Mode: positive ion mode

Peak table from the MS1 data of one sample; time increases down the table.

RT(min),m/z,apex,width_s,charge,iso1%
13.71,271.088,2.5e1,12,-,-
13.71,491.267,2.5e1,4,-,-
13.71,245.876,1.9e1,5,-,-
13.71,156.990,1.2e1,8,-,-
13.72,538.177,1.2e1,4,-,-
13.72,302.976,3.8e1,5,-,-
13.72,466.251,2.8e1,5,-,-
13.72,536.173,1.9e1,7,-,-
13.72,922.648,1.1e1,5,-,-
13.74,137.961,1.2e1,8,-,-
13.75,965.516,2.2e1,4,-,-
13.75,639.124,2.1e1,5,-,-
13.75,100.010,1.9e1,14,-,-
13.75,487.318,1.7e1,4,-,-
13.75,100.958,7.1e0,8,-,-
13.76,141.976,3.4e1,4,-,-
13.76,290.607,2.3e1,3,-,-
13.76,506.238,1.6e1,3,-,-
13.78,165.989,1.9e1,13,-,-
13.79,340.354,1.8e1,4,-,-
13.80,256.915,1.8e1,5,-,-
13.81,243.881,4.2e1,9,-,-
13.81,186.978,3.5e1,3,-,-
13.81,101.070,2.4e1,26,-,-
13.81,138.975,1.4e1,6,-,-
13.81,125.969,1.1e1,3,-,-
13.82,141.972,5.6e1,4,-,-
13.82,424.359,1.5e1,4,-,-
13.82,144.983,1.0e1,5,-,-
13.83,337.271,1.7e1,7,-,-
13.83,524.370,2.6e1,4,-,-
13.83,505.230,1.9e1,3,-,-
13.83,111.977,6.4e0,5,-,-
13.84,186.972,3.0e1,5,-,-
13.84,117.965,9.1e0,5,-,-
13.84,703.503,7.1e0,3,-,-
13.86,113.964,1.6e1,5,-,-
13.86,453.398,8.1e0,6,-,-
13.87,182.961,3.3e1,11,-,-
13.87,424.363,1.1e1,3,-,-
13.88,113.013,3.4e1,38,-,-
13.88,144.976,1.2e1,3,-,-
13.89,140.993,4.5e1,16,-,-
13.89,286.906,1.4e1,4,-,-
13.89,178.987,7.1e0,8,-,-
13.89,746.535,1.4e1,2,-,-
13.90,101.961,7.1e0,4,-,-
13.91,243.880,5.0e1,6,-,-
13.91,115.966,3.1e1,5,-,-
13.91,408.359,1.7e1,3,-,-
13.91,101.506,1.2e1,8,-,-
13.91,380.323,9.1e0,6,-,-
13.92,158.957,1.8e1,5,-,-
13.93,101.004,1.1e1,5,-,-
13.93,182.185,9.1e0,8,-,-
13.94,112.516,3.6e1,27,-,-
13.94,142.989,2.1e1,20,-,-
13.94,101.068,2.0e1,8,-,-
13.94,157.995,1.0e1,5,-,-
13.94,143.959,5.7e1,38,-,-
13.94,560.508,6.1e0,4,-,-
13.95,186.981,3.1e1,4,-,-
13.95,113.966,1.8e1,8,-,-
13.96,182.965,3.3e1,3,-,-
13.96,443.328,1.4e1,6,-,-
13.96,286.901,1.1e1,5,-,-
13.97,245.878,2.3e1,10,-,-
13.97,101.072,2.1e1,11,-,-
13.97,878.607,1.1e1,6,-,-
13.97,117.955,1.1e1,10,-,-
13.97,258.891,1.0e1,3,-,-
13.97,512.405,6.9e0,3,-,-
13.99,101.504,1.1e1,4,-,-
13.99,862.639,9.1e0,4,-,-
14.00,178.992,8.1e0,6,-,-
14.00,340.349,1.1e1,5,-,-
14.02,834.609,1.1e1,5,-,-
14.03,243.880,4.7e1,7,-,-
14.05,487.346,1.8e1,5,-,-
14.05,101.507,1.4e1,4,-,-
14.05,167.986,7.1e0,5,-,-
14.06,182.960,3.2e1,6,-,-
14.07,424.361,1.2e1,5,-,-
14.08,182.189,8.1e0,9,-,-
14.09,182.965,2.9e1,6,-,-
14.09,138.975,1.2e1,6,-,-
14.10,186.975,4.3e1,4,-,-
14.11,284.907,2.3e1,8,-,-
14.11,144.981,1.5e1,6,-,-
14.11,818.607,1.2e1,4,-,-
14.12,566.550,8.1e0,7,-,-
14.13,111.974,7.6e0,6,-,-
14.14,702.521,1.6e1,5,-,-
14.14,137.963,1.1e1,4,-,-
14.14,663.429,8.1e0,5,-,-
14.14,707.477,8.1e0,5,-,-
14.14,293.881,7.1e0,5,-,-
14.15,223.979,2.0e1,3,-,-
14.15,422.361,1.4e1,3,-,-
14.16,145.952,3.0e1,11,-,-
14.16,182.957,2.7e1,5,-,-
14.16,578.537,8.1e0,4,-,-
14.16,140.994,4.6e1,15,-,-
14.16,452.387,1.5e1,6,-,-
14.16,423.363,7.5e0,6,-,-
14.18,335.148,4.6e1,6,-,-
14.18,142.989,2.0e1,4,-,-
14.18,378.357,1.2e1,6,-,-
14.18,128.952,8.1e0,6,-,-
14.19,284.911,2.1e1,4,-,-
14.19,590.559,1.3e1,3,-,-
14.20,614.457,1.5e1,5,-,-
14.21,280.231,2.5e1,5,-,-
14.21,532.379,1.4e1,3,-,-
14.21,550.401,2.1e1,4,-,-
14.21,575.384,7.1e0,3,-,-
14.22,101.070,2.4e1,27,-,-
14.22,158.964,1.6e1,6,-,-
14.22,101.010,1.2e1,5,-,-
14.22,571.444,8.1e0,8,-,-
14.22,538.523,7.1e0,4,-,-
14.23,182.965,2.9e1,3,-,-
14.23,608.605,8.1e0,5,-,-
14.24,114.014,1.4e1,5,-,-
14.24,604.560,1.3e1,7,-,-
14.24,102.125,8.1e0,4,-,-
14.25,186.976,3.4e1,10,-,-
14.25,570.443,1.6e1,10,-,-
14.25,101.506,1.5e1,15,-,-
14.25,117.963,1.4e1,3,-,-
14.26,733.428,4.6e1,5,-,-
14.26,602.547,8.1e0,3,-,-
14.27,711.454,4.9e1,7,1,56
14.27,549.410,4.9e1,2,-,-
14.27,384.180,2.7e1,4,-,-
14.27,335.254,1.6e1,5,-,-
14.27,112.084,7.1e0,7,-,-
14.27,113.014,3.1e1,7,-,-
14.27,145.954,2.9e1,4,-,-
14.27,100.956,7.1e0,4,-,-
14.27,101.962,7.1e0,4,-,-
14.28,384.187,3.7e1,4,-,-
14.28,510.471,1.5e1,3,-,-
14.28,271.187,1.1e1,5,-,-
14.28,815.395,6.6e0,5,-,-
14.29,182.960,3.0e1,5,-,-
14.29,427.340,6.1e0,5,-,-
14.30,223.983,2.0e1,3,-,-
14.31,284.907,2.6e1,4,-,-
14.31,100.010,2.1e1,20,-,-
14.31,182.193,9.1e0,5,-,-
14.31,313.895,8.1e0,3,-,-
14.31,592.561,7.1e0,4,-,-
14.31,433.258,7.1e0,7,-,-
14.32,263.235,1.8e1,5,-,-
14.33,633.408,4.3e1,3,1,45
14.33,617.411,2.4e1,7,-,-
14.33,466.402,1.7e1,5,-,-
14.33,337.258,1.5e1,5,-,-
14.33,450.401,6.1e0,6,-,-
14.33,508.481,6.1e0,4,-,-
14.34,142.991,2.6e1,13,-,-
14.34,834.572,8.1e0,7,-,-
14.34,444.319,7.1e0,3,-,-
14.35,144.983,1.8e1,3,-,-
14.35,839.508,1.2e1,6,-,-
14.35,566.551,9.1e0,4,-,-
14.35,185.989,7.1e0,4,-,-
14.36,186.979,3.2e1,4,-,-
14.36,616.575,8.1e0,5,-,-
14.36,161.973,8.1e0,5,-,-
14.37,165.987,1.4e1,8,-,-
14.37,550.528,7.9e0,6,-,-
14.38,604.563,1.2e1,5,-,-
14.38,114.016,9.9e0,6,-,-
14.39,142.987,2.0e1,6,-,-
14.39,138.969,1.3e1,2,-,-
14.40,679.675,6.1e0,3,-,-
14.41,182.959,3.0e1,11,-,-
14.41,101.006,1.0e1,9,-,-
14.41,534.485,7.1e0,3,-,-
14.42,223.983,2.1e1,5,-,-
14.42,578.540,1.2e1,9,-,-
14.42,928.230,7.1e0,4,-,-
14.42,518.465,6.1e0,4,-,-
14.43,596.599,9.1e0,11,-,-
14.43,634.616,7.1e0,6,-,-
14.43,145.950,2.7e1,8,-,-
14.43,244.881,1.2e1,3,-,-
14.43,581.567,8.1e0,5,-,-
14.44,182.965,3.0e1,4,-,-
14.45,245.878,2.1e1,4,-,-
14.45,286.909,1.4e1,5,-,-
14.45,158.959,1.2e1,3,-,-
14.45,580.552,9.1e0,3,-,-
14.45,336.297,7.3e0,3,-,-
14.47,536.507,9.1e0,3,-,-
14.48,496.478,9.1e0,8,-,-
14.49,272.082,7.1e0,6,-,-
14.49,112.091,6.7e0,4,-,-
14.49,113.014,3.9e1,23,-,-
14.49,312.260,1.8e1,4,-,-
14.49,590.543,1.2e1,5,-,-
14.49,291.879,9.1e0,3,-,-
14.49,161.976,7.1e0,4,-,-
14.50,113.963,1.3e1,7,-,-
14.50,565.533,7.1e0,5,-,-
14.51,284.903,2.2e1,4,-,-
14.52,367.178,2.1e1,3,-,-
14.52,538.516,1.8e1,3,-,-
14.52,144.981,1.7e1,5,-,-
14.52,636.637,9.1e0,4,-,-
14.52,102.126,7.7e0,6,-,-
14.53,548.498,1.3e1,5,-,-
14.53,546.482,1.3e1,6,-,-
14.53,544.484,6.1e0,4,-,-
14.54,142.992,1.7e1,8,-,-
14.54,554.560,1.3e1,5,-,-
14.54,536.172,1.2e1,5,-,-
14.54,542.181,9.5e0,7,-,-
14.54,215.890,6.1e0,4,-,-
14.55,244.881,1.1e1,4,-,-
14.55,436.354,9.8e0,3,-,-
14.55,313.244,7.1e0,4,-,-
14.56,245.879,2.2e1,5,-,-
14.57,186.979,3.5e1,10,-,-
14.57,482.461,1.5e1,5,-,-
14.57,378.342,1.2e1,3,-,-
14.57,117.957,1.1e1,5,-,-
14.57,244.885,1.0e1,5,-,-
14.58,165.983,1.7e1,5,-,-
14.58,110.015,1.2e1,6,-,-
14.58,624.647,1.2e1,3,-,-
14.58,634.632,9.1e0,6,-,-
14.60,433.221,9.1e0,6,-,-
14.60,185.989,8.1e0,9,-,-
14.60,480.435,1.7e1,3,-,-
14.60,114.014,1.2e1,5,-,-
14.60,582.584,1.1e1,5,-,-
14.60,336.293,8.1e0,6,-,-
14.60,619.590,8.1e0,4,-,-
14.60,313.899,8.1e0,6,-,-
14.61,101.507,1.9e1,4,-,-
14.61,646.614,9.1e0,4,-,-
14.61,643.587,7.1e0,5,-,-
14.62,290.605,1.8e1,4,-,-
14.62,492.446,1.1e1,3,-,-
14.63,483.261,3.0e1,3,-,-
14.63,110.019,1.6e1,14,-,-
14.63,496.486,1.4e1,5,-,-
14.63,526.413,8.1e0,5,-,-
14.64,141.981,3.7e1,3,-,-
14.65,312.257,2.5e1,9,-,-
14.65,302.985,1.8e1,4,-,-
14.65,511.493,7.1e0,4,-,-
14.66,632.593,1.6e1,5,-,-
14.66,592.575,1.4e1,3,-,-
14.66,101.503,1.0e1,5,-,-
14.67,594.579,1.6e1,7,-,-
14.67,244.888,1.5e1,3,-,-
14.67,101.963,6.1e0,3,-,-
14.68,286.904,1.9e1,6,-,-
14.68,520.485,1.4e1,3,-,-
14.69,532.472,9.1e0,5,-,-
14.70,540.181,3.6e1,6,-,-
14.70,506.244,3.4e1,4,-,-
14.70,510.477,1.6e1,4,-,-
14.70,582.579,1.4e1,3,-,-
14.71,145.955,3.2e1,16,-,-
14.71,576.537,1.8e1,5,-,-
14.71,291.110,8.1e0,4,-,-
14.71,290.600,2.7e1,3,-,-
14.71,484.267,1.6e1,5,-,-
14.71,102.125,1.1e1,6,-,-
14.72,141.982,4.1e1,6,-,-
14.72,101.008,1.4e1,5,-,-
14.72,659.285,1.4e1,4,-,-
14.72,450.261,9.1e0,6,-,-
14.73,614.478,1.2e1,4,-,-
14.73,494.789,1.0e1,6,-,-
14.73,596.578,9.1e0,4,-,-
14.73,561.502,6.2e0,4,-,-
14.74,271.093,3.3e1,5,-,-
14.74,639.117,2.9e1,4,-,-
14.74,622.613,2.2e1,7,-,-
14.74,550.517,1.5e1,5,-,-
14.74,464.426,7.7e0,3,-,-
14.75,270.593,2.4e1,11,-,-
14.75,578.544,2.0e1,10,1,45
14.75,606.586,1.6e1,6,-,-
14.75,546.495,1.6e1,8,-,-
14.75,454.409,1.1e1,4,-,-
14.76,141.979,4.9e1,3,-,-
14.76,271.088,3.3e1,13,-,-
14.76,113.011,3.3e1,5,-,-
14.76,117.959,1.1e1,6,-,-
14.76,565.537,9.1e0,3,-,-
14.77,543.187,1.7e1,4,-,-
14.77,510.491,1.6e1,4,-,-
14.78,541.176,5.5e1,5,-,-
14.78,182.960,3.5e1,6,-,-
14.78,100.011,2.4e1,9,-,-
14.78,485.280,1.9e1,4,-,-
14.78,591.550,1.2e1,4,-,-
14.79,582.591,1.5e1,4,-,-
14.79,895.404,7.1e0,5,-,-
14.80,483.261,3.4e1,6,-,-
14.80,480.452,1.3e1,3,-,-
14.80,101.003,7.2e0,4,-,-
14.81,182.185,1.2e1,4,-,-
14.81,338.333,9.1e0,4,-,-
14.81,521.458,7.1e0,4,-,-
14.82,186.981,3.3e1,7,-,-
14.82,494.458,2.3e1,3,-,-
14.82,524.505,2.1e1,5,-,-
14.82,640.109,1.7e1,4,-,-
14.82,518.464,1.4e1,4,-,-
14.82,540.436,1.0e1,4,-,-
14.82,603.552,8.1e0,9,-,-
14.82,141.978,5.1e1,4,-,-
14.82,663.631,1.0e1,4,-,-
14.82,595.581,9.7e0,5,-,-
14.83,449.255,3.1e1,11,-,-
14.83,312.251,1.8e1,6,-,-
14.83,506.445,1.5e1,5,-,-
14.83,511.493,1.1e1,6,-,-
14.83,563.522,1.0e1,4,-,-
14.83,715.184,1.0e1,4,-,-
14.83,113.960,9.1e0,8,-,-
14.84,521.214,1.4e1,5,-,-
14.84,579.565,1.2e1,4,-,-
14.84,385.293,1.1e1,4,-,-
14.85,245.880,3.5e1,6,-,-
14.85,620.588,2.7e1,12,-,-
14.85,536.498,1.8e1,8,-,-
14.85,591.570,1.3e1,3,-,-
14.85,682.110,1.0e1,3,-,-
14.85,352.307,6.1e0,8,-,-
14.86,675.642,8.1e0,4,-,-
14.87,507.254,5.0e1,4,-,-
14.87,588.534,2.1e1,4,-,-
14.87,540.531,2.0e1,4,-,-
14.87,648.618,1.7e1,3,-,-
14.87,506.251,2.4e1,7,-,-
14.87,312.259,1.9e1,7,-,-
14.87,602.555,1.7e1,11,1,47
14.87,656.599,1.3e1,4,-,-
14.87,422.372,9.1e0,4,-,-
14.87,642.098,8.0e0,3,-,-
14.88,270.094,5.8e1,3,-,-
14.88,546.486,1.6e1,2,-,-
14.88,584.471,1.0e1,4,-,-
14.88,156.986,8.1e0,4,-,-
14.89,314.274,3.2e1,9,-,-
14.89,336.302,1.0e1,4,-,-
14.91,510.488,2.7e1,5,-,-
14.91,453.771,2.6e1,4,-,-
14.91,652.658,1.3e1,10,-,-
14.91,498.492,1.3e1,6,-,-
14.91,100.954,1.2e1,4,-,-
14.91,558.485,1.1e1,7,-,-
14.91,525.494,1.1e1,5,-,-
14.92,144.980,2.7e1,6,-,-
14.92,449.255,2.5e1,5,-,-
14.92,604.567,2.1e1,10,-,-
14.92,101.962,8.1e0,5,-,-
14.92,394.337,6.1e0,5,-,-
14.93,522.497,2.3e1,7,-,-
14.93,480.428,1.9e1,4,-,-
14.93,542.180,1.7e1,6,-,-
14.93,621.597,1.4e1,7,-,-
14.93,149.023,1.3e1,4,-,-
14.93,304.961,1.5e1,4,-,-
14.93,532.466,1.5e1,8,-,-
14.93,521.485,1.2e1,3,-,-
14.93,686.636,1.1e1,3,-,-
14.93,540.421,8.5e0,5,-,-
14.94,566.553,3.2e1,10,-,-
14.94,496.475,2.3e1,7,-,-
14.94,304.973,2.0e1,5,-,-
14.95,115.963,3.8e1,11,-,-
14.95,526.532,1.3e1,6,-,-
14.95,470.475,1.2e1,3,-,-
14.96,494.802,1.6e1,5,-,-
14.96,507.466,9.5e0,4,-,-
14.97,485.277,2.5e1,8,-,-
14.97,110.019,2.2e1,6,-,-
14.97,643.097,1.1e1,6,-,-
14.97,549.519,1.1e1,8,-,-
14.97,492.433,1.1e1,3,-,-
14.97,500.522,7.1e0,4,-,-
14.97,663.637,6.1e0,4,-,-
14.98,466.255,3.7e1,4,-,-
14.98,562.525,2.9e1,7,-,-
14.98,635.611,9.9e0,5,-,-
14.98,467.266,3.7e1,9,-,-
14.98,506.240,1.8e1,3,-,-
14.98,641.101,1.6e1,7,-,-
14.98,647.602,1.4e1,4,-,-
14.98,113.512,1.3e1,3,-,-
